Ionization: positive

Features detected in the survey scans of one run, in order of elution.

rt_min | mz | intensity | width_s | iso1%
4.88 | 1594.363 | 2.2e1 | 3 | 132
4.88 | 770.213 | 2.2e1 | 4 | -
4.88 | 413.569 | 1.5e1 | 3 | -
4.89 | 649.095 | 2.9e1 | 4 | -
4.90 | 385.131 | 3.6e1 | 4 | -
4.90 | 348.090 | 1.5e1 | 3 | -
4.91 | 509.132 | 4.8e1 | 2 | -
4.91 | 110.020 | 1.7e1 | 13 | -
4.92 | 145.932 | 1.2e1 | 6 | -
4.93 | 102.013 | 1.0e1 | 4 | -
4.94 | 115.965 | 1.3e1 | 6 | -
4.94 | 321.069 | 1.2e1 | 2 | -
4.95 | 516.168 | 3.9e1 | 3 | -
4.95 | 158.008 | 2.6e1 | 15 | -
4.96 | 579.179 | 2.4e1 | 3 | -
4.96 | 111.987 | 1.7e1 | 14 | -
4.96 | 712.261 | 1.1e1 | 4 | -
4.97 | 182.193 | 4.6e1 | 5 | -
5.00 | 671.194 | 3.5e1 | 5 | -
5.01 | 595.173 | 3.2e1 | 11 | -
5.01 | 115.968 | 1.4e1 | 15 | -
5.03 | 569.322 | 3.6e1 | 3 | -
5.06 | 594.278 | 2.6e1 | 8 | -
5.06 | 331.081 | 1.8e1 | 3 | -
5.07 | 655.189 | 2.5e1 | 3 | -
5.07 | 156.972 | 1.1e1 | 3 | -
5.07 | 111.021 | 4.8e1 | 49 | -
5.08 | 112.019 | 2.3e1 | 19 | -
5.09 | 128.955 | 5.2e1 | 26 | -
5.09 | 347.080 | 3.2e1 | 4 | -
5.09 | 100.510 | 1.1e1 | 12 | -
5.11 | 317.033 | 5.3e1 | 4 | -
5.11 | 127.045 | 1.0e1 | 5 | -
5.14 | 787.213 | 1.6e1 | 4 | -
5.15 | 145.934 | 1.2e1 | 8 | -
5.15 | 117.939 | 1.0e1 | 4 | -
5.15 | 100.507 | 9.1e0 | 4 | -
5.16 | 158.007 | 2.9e1 | 7 | -
5.17 | 111.990 | 1.4e1 | 6 | -
5.18 | 799.181 | 4.8e1 | 4 | 34
5.18 | 639.193 | 3.3e1 | 2 | -
5.18 | 112.959 | 1.2e1 | 17 | -
5.21 | 141.961 | 3.7e1 | 26 | -
5.21 | 154.994 | 1.4e1 | 5 | -
5.22 | 100.510 | 1.0e1 | 13 | -
5.23 | 171.991 | 1.5e1 | 6 | -
5.23 | 159.970 | 1.4e1 | 7 | -
5.23 | 105.038 | 1.4e1 | 4 | -
5.23 | 550.249 | 9.1e0 | 7 | -
5.25 | 891.195 | 4.9e1 | 3 | -
5.25 | 801.231 | 1.2e1 | 4 | -
5.26 | 149.030 | 9.1e0 | 6 | -
5.27 | 154.989 | 1.4e1 | 6 | -
5.27 | 130.014 | 1.4e1 | 5 | -
5.27 | 159.972 | 1.2e1 | 4 | -
5.28 | 843.161 | 1.5e1 | 2 | -
5.29 | 546.044 | 1.9e1 | 2 | -
5.29 | 112.961 | 1.2e1 | 5 | -
5.29 | 354.091 | 3.9e1 | 3 | -
5.29 | 525.137 | 2.7e1 | 4 | -
5.29 | 401.161 | 2.1e1 | 3 | -
5.29 | 330.080 | 1.6e1 | 3 | -
5.30 | 633.098 | 2.7e1 | 4 | -
5.30 | 629.099 | 1.0e1 | 3 | -
5.31 | 830.191 | 3.8e1 | 5 | -
5.31 | 509.128 | 1.1e1 | 3 | -
5.31 | 139.027 | 1.1e1 | 4 | -
5.31 | 771.231 | 9.5e0 | 4 | -
5.32 | 469.045 | 1.4e1 | 4 | -
5.32 | 508.115 | 1.1e1 | 4 | -
5.34 | 351.075 | 2.1e1 | 3 | -
5.34 | 507.113 | 1.8e1 | 3 | -
5.34 | 133.104 | 3.2e1 | 3 | -
5.34 | 393.186 | 1.2e1 | 3 | -
5.35 | 141.968 | 2.9e1 | 3 | -
5.36 | 156.977 | 1.1e1 | 5 | -
5.37 | 158.005 | 2.1e1 | 8 | -
5.37 | 117.940 | 1.2e1 | 5 | -
5.38 | 169.981 | 1.3e1 | 9 | -
5.40 | 111.985 | 2.1e1 | 21 | -
5.42 | 141.962 | 4.0e1 | 18 | -
5.43 | 520.245 | 1.9e1 | 4 | -
5.46 | 659.202 | 3.0e1 | 2 | 33
5.46 | 719.213 | 2.5e1 | 4 | -
5.46 | 145.934 | 1.4e1 | 13 | -
5.46 | 143.964 | 9.1e0 | 11 | -
5.47 | 128.955 | 5.2e1 | 17 | -
5.51 | 746.217 | 3.2e1 | 3 | -
5.51 | 172.004 | 1.3e1 | 4 | -
5.53 | 754.259 | 5.0e1 | 2 | 51
5.53 | 759.214 | 3.1e1 | 2 | -
5.53 | 671.202 | 2.4e1 | 3 | -
5.53 | 130.009 | 1.9e1 | 9 | -
5.53 | 169.980 | 1.4e1 | 6 | -
5.54 | 100.511 | 1.2e1 | 8 | -
5.55 | 112.017 | 2.6e1 | 18 | -
5.55 | 736.203 | 1.7e1 | 3 | -
5.55 | 761.231 | 1.4e1 | 4 | -
5.55 | 182.978 | 1.1e1 | 4 | -
5.56 | 186.960 | 4.4e1 | 17 | -
5.56 | 715.199 | 1.6e1 | 5 | -
5.56 | 110.021 | 1.4e1 | 6 | -
5.56 | 433.246 | 1.3e1 | 4 | -
5.56 | 835.266 | 1.2e1 | 5 | -
5.57 | 143.040 | 8.8e0 | 4 | -
5.58 | 595.302 | 1.7e1 | 3 | -
5.61 | 159.968 | 1.3e1 | 5 | -
5.61 | 145.934 | 1.2e1 | 4 | -
5.62 | 110.018 | 1.9e1 | 16 | -
5.64 | 130.013 | 1.4e1 | 10 | -
5.64 | 102.015 | 9.1e0 | 3 | -
5.65 | 719.229 | 3.9e1 | 4 | 41
5.66 | 169.985 | 2.0e1 | 6 | -
5.66 | 171.999 | 1.3e1 | 3 | -
5.66 | 117.938 | 1.1e1 | 4 | -
5.66 | 100.509 | 1.1e1 | 8 | -
5.67 | 159.969 | 1.0e1 | 3 | -
5.68 | 111.991 | 2.0e1 | 4 | -
5.69 | 158.006 | 3.1e1 | 14 | -
5.69 | 114.974 | 1.2e1 | 8 | -
5.69 | 139.989 | 1.1e1 | 11 | -
5.70 | 102.014 | 1.4e1 | 5 | -
5.71 | 186.964 | 4.5e1 | 7 | -
5.71 | 241.893 | 1.0e1 | 10 | -
5.75 | 771.219 | 3.4e1 | 3 | 41
5.76 | 137.993 | 1.0e1 | 3 | -
5.78 | 331.084 | 3.8e1 | 3 | -
5.79 | 186.961 | 4.7e1 | 12 | -
5.81 | 159.971 | 1.4e1 | 8 | -
5.81 | 145.932 | 1.4e1 | 9 | -
5.82 | 141.965 | 4.0e1 | 27 | -
5.83 | 111.524 | 1.1e1 | 7 | -
5.83 | 219.113 | 9.9e0 | 4 | -
5.84 | 130.010 | 1.7e1 | 5 | -
5.85 | 115.967 | 1.9e1 | 28 | -
5.86 | 114.973 | 1.2e1 | 16 | -
5.86 | 351.075 | 1.0e1 | 2 | -
5.87 | 149.955 | 9.1e0 | 6 | -
5.88 | 112.018 | 2.9e1 | 12 | -
5.89 | 158.004 | 2.1e1 | 5 | -
5.89 | 112.957 | 1.1e1 | 2 | -
5.89 | 139.039 | 4.3e1 | 5 | -
5.90 | 115.964 | 1.5e1 | 5 | -
5.91 | 237.961 | 3.0e1 | 4 | -
5.92 | 1461.134 | 3.6e1 | 3 | -
5.92 | 130.011 | 1.5e1 | 6 | -
5.93 | 341.145 | 1.6e1 | 4 | -
5.94 | 186.958 | 4.1e1 | 5 | -
5.94 | 1285.697 | 3.2e1 | 4 | -
5.94 | 111.987 | 2.2e1 | 9 | -
5.94 | 159.967 | 1.8e1 | 11 | -
5.96 | 158.008 | 2.7e1 | 4 | -
5.99 | 111.984 | 2.5e1 | 5 | -
6.01 | 154.999 | 1.6e1 | 5 | -
6.02 | 186.964 | 4.1e1 | 3 | -
6.02 | 139.990 | 1.1e1 | 5 | -
6.02 | 140.961 | 1.0e1 | 3 | -
6.02 | 258.888 | 1.0e1 | 5 | -
6.02 | 143.042 | 8.1e0 | 3 | -
6.05 | 699.195 | 5.1e1 | 6 | 36
6.05 | 631.166 | 1.4e1 | 4 | -
6.05 | 186.963 | 4.5e1 | 5 | -
6.05 | 113.018 | 8.6e0 | 4 | -
6.06 | 659.206 | 2.5e1 | 4 | -
6.06 | 353.092 | 1.3e1 | 5 | -
6.07 | 102.015 | 1.9e1 | 4 | -
6.07 | 331.078 | 1.7e1 | 2 | -
6.08 | 659.197 | 2.4e1 | 5 | -
6.08 | 100.510 | 1.3e1 | 12 | -
6.09 | 112.959 | 1.2e1 | 5 | -
6.09 | 527.157 | 1.0e1 | 5 | -
6.10 | 114.971 | 1.2e1 | 7 | -
6.11 | 145.935 | 1.2e1 | 4 | -
6.11 | 171.992 | 1.6e1 | 2 | -
6.12 | 156.966 | 1.5e1 | 4 | -
6.13 | 629.137 | 2.1e1 | 5 | 48
6.13 | 169.984 | 1.8e1 | 11 | -
6.13 | 139.994 | 1.2e1 | 9 | -
6.13 | 117.936 | 9.5e0 | 6 | -
6.14 | 1048.439 | 1.2e1 | 2 | -
6.16 | 145.929 | 1.3e1 | 6 | -
6.22 | 111.987 | 2.7e1 | 8 | -
6.22 | 110.020 | 2.1e1 | 27 | -
6.22 | 342.318 | 1.6e1 | 3 | -
6.23 | 557.165 | 3.0e1 | 6 | -
6.23 | 115.967 | 1.8e1 | 23 | -
6.25 | 156.976 | 2.1e1 | 4 | -
6.27 | 186.961 | 4.7e1 | 9 | -
6.27 | 141.964 | 3.8e1 | 6 | -
6.27 | 158.005 | 3.1e1 | 32 | -
6.28 | 172.000 | 1.1e1 | 4 | -
6.29 | 111.992 | 1.8e1 | 6 | -
6.31 | 112.017 | 2.9e1 | 32 | -
6.31 | 331.084 | 1.1e1 | 6 | -
6.33 | 430.132 | 3.0e1 | 4 | -
6.33 | 156.972 | 1.2e1 | 3 | -
6.34 | 669.185 | 2.0e1 | 5 | -
6.35 | 171.998 | 1.1e1 | 6 | -
6.36 | 186.962 | 5.2e1 | 5 | -
6.38 | 154.987 | 1.3e1 | 4 | -
6.38 | 169.982 | 1.9e1 | 14 | -
6.38 | 145.931 | 1.1e1 | 5 | -
6.40 | 659.129 | 9.1e0 | 3 | -
6.40 | 418.076 | 9.1e0 | 3 | -
6.41 | 874.196 | 2.5e1 | 3 | -
6.41 | 817.213 | 1.3e1 | 3 | -
6.44 | 171.992 | 1.3e1 | 4 | -
6.44 | 102.018 | 1.4e1 | 5 | -
6.45 | 141.961 | 3.9e1 | 9 | -
6.46 | 729.195 | 1.8e1 | 6 | -
6.47 | 126.963 | 8.7e0 | 4 | -
6.48 | 111.521 | 9.1e0 | 18 | -
6.49 | 419.098 | 2.0e1 | 5 | -
6.49 | 111.986 | 2.2e1 | 21 | -
6.50 | 115.969 | 1.9e1 | 12 | -
6.51 | 149.959 | 9.1e0 | 5 | -
6.52 | 100.510 | 1.3e1 | 24 | -
6.52 | 117.967 | 9.1e0 | 4 | -
6.53 | 159.969 | 1.5e1 | 15 | -
6.55 | 186.961 | 5.2e1 | 3 | -
6.58 | 156.973 | 1.1e1 | 4 | -
6.59 | 141.961 | 3.6e1 | 13 | -
6.59 | 145.934 | 1.7e1 | 4 | -
6.59 | 130.014 | 1.3e1 | 8 | -
6.60 | 143.966 | 1.1e1 | 5 | -
6.61 | 158.006 | 2.6e1 | 3 | -
6.62 | 149.959 | 9.1e0 | 7 | -
6.63 | 102.015 | 1.2e1 | 3 | -
6.63 | 236.944 | 1.0e1 | 4 | -
6.63 | 112.523 | 9.1e0 | 4 | -
6.64 | 154.998 | 1.5e1 | 3 | -
6.65 | 130.010 | 1.6e1 | 10 | -
6.65 | 139.994 | 1.3e1 | 4 | -
6.66 | 117.940 | 1.0e1 | 4 | -
6.68 | 159.969 | 1.7e1 | 6 | -
6.69 | 158.008 | 2.8e1 | 8 | -
6.69 | 112.961 | 1.4e1 | 5 | -
6.69 | 102.013 | 1.3e1 | 9 | -
6.70 | 156.965 | 1.6e1 | 4 | -
6.71 | 154.999 | 1.7e1 | 4 | -
6.73 | 126.962 | 9.7e0 | 4 | -
6.76 | 186.962 | 4.9e1 | 8 | -
6.77 | 117.964 | 1.1e1 | 3 | -
6.77 | 114.975 | 1.2e1 | 4 | -
6.77 | 117.937 | 1.1e1 | 7 | -
6.80 | 141.966 | 3.9e1 | 4 | -
6.82 | 115.964 | 1.8e1 | 3 | -
6.83 | 110.020 | 2.8e1 | 13 | -
6.85 | 139.988 | 1.4e1 | 13 | -
6.88 | 171.993 | 1.4e1 | 5 | -
6.88 | 114.973 | 1.3e1 | 4 | -
6.88 | 130.016 | 1.4e1 | 4 | -
6.89 | 158.006 | 3.4e1 | 22 | -
6.89 | 115.967 | 2.0e1 | 10 | -
6.91 | 111.985 | 2.8e1 | 2 | -
6.92 | 102.015 | 1.2e1 | 4 | -
6.92 | 258.900 | 1.2e1 | 4 | -
6.93 | 142.968 | 9.1e0 | 4 | -
6.95 | 141.964 | 4.1e1 | 6 | -
6.95 | 156.971 | 1.6e1 | 4 | -
6.95 | 112.961 | 1.5e1 | 7 | -
6.95 | 102.019 | 1.4e1 | 4 | -
6.97 | 241.893 | 1.6e1 | 8 | -
6.98 | 497.146 | 1.7e1 | 4 | -
6.98 | 111.521 | 1.2e1 | 31 | -
7.00 | 145.934 | 1.4e1 | 4 | -
7.03 | 182.985 | 1.4e1 | 6 | -
7.04 | 143.961 | 1.0e1 | 6 | -
7.04 | 333.090 | 1.6e1 | 5 | -
7.05 | 143.969 | 1.4e1 | 7 | -
7.05 | 126.962 | 1.0e1 | 3 | -
7.06 | 117.937 | 1.2e1 | 7 | -
7.07 | 156.973 | 1.4e1 | 5 | -
7.09 | 159.968 | 2.1e1 | 3 | -
7.09 | 169.980 | 1.6e1 | 8 | -
7.09 | 139.993 | 1.3e1 | 4 | -
7.10 | 330.082 | 1.8e1 | 6 | -
7.10 | 114.973 | 1.3e1 | 6 | -
7.10 | 100.507 | 1.3e1 | 5 | -
7.12 | 266.064 | 4.7e1 | 8 | -
7.13 | 711.382 | 5.2e1 | 2 | -
7.13 | 713.382 | 2.0e1 | 5 | -
7.13 | 257.196 | 1.6e1 | 8 | -
7.13 | 133.104 | 1.4e1 | 5 | -
7.13 | 135.118 | 1.1e1 | 2 | -
7.14 | 149.133 | 2.6e1 | 8 | -
7.14 | 387.151 | 1.1e1 | 6 | -
7.14 | 424.160 | 1.1e1 | 4 | -
7.15 | 177.131 | 1.7e1 | 8 | -
7.15 | 159.965 | 1.2e1 | 4 | -
7.15 | 213.156 | 1.0e1 | 4 | -
7.16 | 382.155 | 1.2e1 | 6 | -
7.16 | 143.964 | 1.2e1 | 6 | -
7.18 | 171.996 | 1.6e1 | 3 | -
7.18 | 497.155 | 1.4e1 | 3 | -
7.19 | 154.993 | 1.5e1 | 4 | -
7.20 | 158.008 | 2.8e1 | 10 | -
7.20 | 365.140 | 2.5e1 | 5 | -
7.20 | 267.069 | 1.5e1 | 5 | -
7.21 | 352.229 | 1.5e1 | 5 | -
7.21 | 235.174 | 1.4e1 | 4 | -
7.21 | 387.163 | 9.2e0 | 3 | -
7.23 | 112.959 | 1.5e1 | 4 | -
7.24 | 111.987 | 2.9e1 | 20 | -
7.24 | 169.981 | 1.7e1 | 5 | -
7.24 | 112.518 | 1.0e1 | 6 | -
7.26 | 497.144 | 1.2e1 | 3 | -
7.26 | 117.936 | 1.0e1 | 5 | -
7.27 | 156.976 | 1.4e1 | 3 | -
7.27 | 113.015 | 1.1e1 | 3 | -
7.27 | 143.967 | 8.7e0 | 8 | -
7.28 | 186.964 | 4.4e1 | 3 | -
7.30 | 139.991 | 1.3e1 | 6 | -
7.31 | 141.962 | 4.1e1 | 13 | -
7.31 | 172.000 | 1.3e1 | 9 | -
7.31 | 111.523 | 1.2e1 | 11 | -
7.32 | 130.012 | 1.9e1 | 15 | -
7.32 | 184.991 | 1.3e1 | 6 | -
7.34 | 226.189 | 1.2e1 | 3 | -
7.35 | 110.020 | 2.7e1 | 23 | -
7.35 | 528.154 | 1.9e1 | 3 | -
7.36 | 159.967 | 1.5e1 | 8 | -
7.42 | 141.963 | 4.3e1 | 7 | -
7.42 | 112.960 | 1.4e1 | 4 | -
7.42 | 130.008 | 1.2e1 | 9 | -
7.42 | 258.894 | 1.4e1 | 8 | -
7.43 | 156.972 | 1.4e1 | 12 | -
7.45 | 171.996 | 1.5e1 | 7 | -
7.45 | 111.522 | 1.4e1 | 3 | -
7.46 | 241.892 | 1.5e1 | 11 | -
7.47 | 145.929 | 1.2e1 | 9 | -
7.48 | 158.007 | 2.5e1 | 4 | -
7.48 | 159.971 | 1.1e1 | 5 | -
7.49 | 165.131 | 3.1e1 | 9 | -
7.49 | 238.063 | 1.3e1 | 3 | -
7.49 | 102.017 | 1.1e1 | 5 | -
7.50 | 111.984 | 2.7e1 | 3 | -
7.50 | 323.089 | 1.8e1 | 3 | -
7.53 | 171.995 | 1.9e1 | 3 | -
7.53 | 285.076 | 9.1e0 | 4 | -
7.56 | 267.071 | 3.1e1 | 4 | -
7.56 | 154.992 | 1.5e1 | 6 | -
7.57 | 387.174 | 3.0e1 | 5 | -
7.58 | 158.008 | 2.2e1 | 4 | -
7.58 | 169.982 | 1.2e1 | 5 | -
7.59 | 323.085 | 1.6e1 | 3 | -
7.59 | 196.148 | 1.6e1 | 8 | -
7.59 | 112.963 | 1.4e1 | 9 | -
7.59 | 149.135 | 4.2e1 | 9 | -
7.62 | 385.175 | 4.5e1 | 5 | -
7.62 | 278.229 | 1.9e1 | 4 | -
7.62 | 184.988 | 1.3e1 | 5 | -
7.62 | 117.937 | 1.1e1 | 5 | -
7.63 | 385.168 | 4.5e1 | 9 | -
7.63 | 141.964 | 3.0e1 | 8 | -
7.63 | 376.315 | 2.9e1 | 4 | -
7.64 | 296.235 | 3.5e1 | 3 | -
7.65 | 387.167 | 3.4e1 | 4 | -
7.65 | 599.330 | 2.9e1 | 3 | -
7.65 | 130.012 | 1.4e1 | 5 | -
7.65 | 107.092 | 8.1e0 | 2 | -
7.66 | 121.106 | 1.3e1 | 3 | -
7.66 | 171.999 | 1.1e1 | 7 | -
7.66 | 105.070 | 1.1e1 | 6 | -
7.67 | 119.088 | 1.7e1 | 7 | -
7.67 | 135.120 | 1.4e1 | 6 | -
7.68 | 197.160 | 4.8e1 | 4 | -
7.69 | 483.249 | 2.7e1 | 4 | -
7.70 | 154.994 | 1.5e1 | 8 | -
7.70 | 271.090 | 3.9e1 | 5 | -
7.70 | 180.152 | 2.8e1 | 8 | -
7.71 | 197.156 | 4.8e1 | 5 | 19
7.72 | 184.986 | 9.9e0 | 3 | -
7.73 | 111.988 | 2.5e1 | 10 | -
7.75 | 159.970 | 1.5e1 | 5 | -
7.75 | 135.116 | 9.1e0 | 3 | -
7.77 | 139.992 | 1.7e1 | 7 | -
7.77 | 114.975 | 1.1e1 | 6 | -
7.77 | 241.887 | 1.1e1 | 2 | -
7.78 | 141.960 | 3.4e1 | 5 | -
7.80 | 159.968 | 1.2e1 | 8 | -
7.81 | 156.972 | 1.8e1 | 7 | -
7.81 | 169.982 | 1.6e1 | 11 | -
7.84 | 158.005 | 3.1e1 | 15 | -
7.85 | 141.964 | 3.5e1 | 3 | -
7.86 | 143.040 | 9.1e0 | 6 | -
7.88 | 182.986 | 1.2e1 | 5 | -
7.89 | 680.263 | 1.0e1 | 5 | -
7.91 | 143.967 | 1.3e1 | 6 | -
7.92 | 112.517 | 1.2e1 | 6 | -
7.92 | 638.239 | 2.7e1 | 9 | -
7.92 | 139.993 | 1.4e1 | 12 | -
7.92 | 117.965 | 1.0e1 | 9 | -
7.93 | 567.316 | 3.3e1 | 6 | -
7.93 | 638.246 | 2.2e1 | 7 | -
7.93 | 156.974 | 1.4e1 | 2 | -
7.94 | 258.886 | 1.1e1 | 4 | -
7.94 | 485.295 | 8.7e0 | 3 | -
7.95 | 301.257 | 2.1e1 | 5 | -
7.96 | 169.982 | 1.8e1 | 5 | -
